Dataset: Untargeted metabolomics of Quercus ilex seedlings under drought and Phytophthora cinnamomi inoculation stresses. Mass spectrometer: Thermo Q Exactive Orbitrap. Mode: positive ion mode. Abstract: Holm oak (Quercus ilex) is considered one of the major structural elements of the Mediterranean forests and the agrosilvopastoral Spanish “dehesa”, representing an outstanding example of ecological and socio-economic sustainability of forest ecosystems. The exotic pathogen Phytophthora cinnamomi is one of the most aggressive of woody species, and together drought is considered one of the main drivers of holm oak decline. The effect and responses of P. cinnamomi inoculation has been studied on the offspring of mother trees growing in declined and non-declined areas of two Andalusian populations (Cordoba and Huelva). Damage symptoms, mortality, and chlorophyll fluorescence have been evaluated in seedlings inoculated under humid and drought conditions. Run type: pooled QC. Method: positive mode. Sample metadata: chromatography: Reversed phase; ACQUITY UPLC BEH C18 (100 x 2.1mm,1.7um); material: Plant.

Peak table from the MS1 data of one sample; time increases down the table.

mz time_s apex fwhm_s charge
199.0962 260 2.7e6 3 -
271.0596 260 2.5e6 3 -
473.1046 260 2.4e6 3 -
389.1775 260 1.9e6 9 -
197.0806 260 1.8e6 4 -
181.0857 260 1.5e6 8 -
489.1932 260 1.4e6 3 -
451.1227 260 1.3e6 3 -
211.0963 260 1.2e6 6 -
395.0943 260 1.1e6 3 -
365.1337 260 9.0e5 3 -
105.0333 260 8.8e5 3 -
380.2149 260 8.5e5 3 -
243.0648 260 8.4e5 3 -
403.1568 261 8.8e6 5 -
222.0757 261 8.4e6 3 -
457.1908 261 7.6e6 3 1
398.2014 261 7.2e6 5 1
474.2173 261 6.5e6 3 1
209.1144 261 5.3e6 12 1
406.1101 261 4.5e6 3 -
439.1803 261 2.6e6 3 -
219.1223 261 2.1e6 3 -
248.0725 261 1.6e6 3 -
502.2484 261 1.6e6 3 -
405.1360 261 1.4e6 3 -
401.1549 261 9.5e5 3 -
176.0703 261 8.6e5 3 -
426.2327 261 8.5e5 3 -
506.2223 262 1.9e6 3 -
339.1657 262 1.8e6 3 -
444.2066 262 9.6e5 4 -
163.0750 262 5.2e6 4 -
203.0675 262 4.8e6 4 -
511.1776 262 4.5e6 3 1
342.1753 262 3.9e6 3 -
193.1221 262 3.3e6 3 -
223.1324 262 2.7e6 4 -
227.1248 262 2.7e6 3 -
127.0751 262 2.6e6 4 -
205.1220 262 2.4e6 4 -
349.1828 262 2.3e6 5 1
179.0699 262 2.0e6 7 -
211.1299 262 1.9e6 3 -
339.1069 262 1.8e6 3 -
187.1325 262 1.7e6 5 -
198.1122 262 1.6e6 3 -
117.0907 262 1.5e6 3 -
344.2273 262 1.5e6 5 -
346.1853 262 1.3e6 3 -
351.1408 262 1.2e6 4 -
163.0961 262 1.2e6 3 -
263.1249 262 1.1e6 3 -
175.1478 262 1.1e6 4 -
363.1065 262 9.3e5 3 -
327.2007 262 9.2e5 5 -
361.0888 262 8.9e5 4 -
153.0543 263 5.3e6 3 -
275.0909 263 5.0e6 3 -
424.2533 263 4.0e6 4 -
201.0519 263 3.2e6 4 -
165.0907 263 2.8e6 5 -
371.1667 263 2.6e6 4 -
227.1637 263 2.2e6 4 -
191.1426 263 2.0e6 4 1
121.1009 263 1.9e6 4 -
437.1432 263 1.7e6 4 -
331.1017 263 1.2e6 3 -
163.1478 263 1.0e6 3 -
173.1321 263 9.2e5 5 -
223.0937 264 6.0e6 4 1
257.1378 264 5.9e6 4 1
493.1596 264 1.8e6 5 -
436.2169 264 1.6e6 4 -
499.2012 264 1.6e6 5 -
507.1677 264 1.3e6 3 -
516.2277 264 1.0e6 4 -
249.0729 265 7.1e6 3 -
169.0856 265 3.4e6 3 -
470.3692 265 2.5e6 3 -
217.1068 265 2.3e6 3 -
201.1118 265 2.3e6 4 -
280.1750 265 1.3e6 3 -
493.2245 265 1.2e6 3 -
195.0985 265 1.1e6 4 -
235.1171 265 1.1e6 3 -
322.1731 266 2.1e6 3 -
309.1415 266 1.9e6 3 -
129.0907 266 1.2e6 7 -
385.1463 266 1.2e6 4 -
593.2006 266 1.1e6 3 -
375.1619 266 1.1e6 4 -
134.9962 267 5.0e6 12 -
329.1202 267 3.7e6 3 1
373.1826 267 3.0e6 4 -
289.1277 267 2.7e6 3 -
307.1383 267 2.5e6 3 -
233.0779 267 2.3e6 3 -
175.0750 267 2.1e6 3 -
107.0489 267 1.7e6 4 -
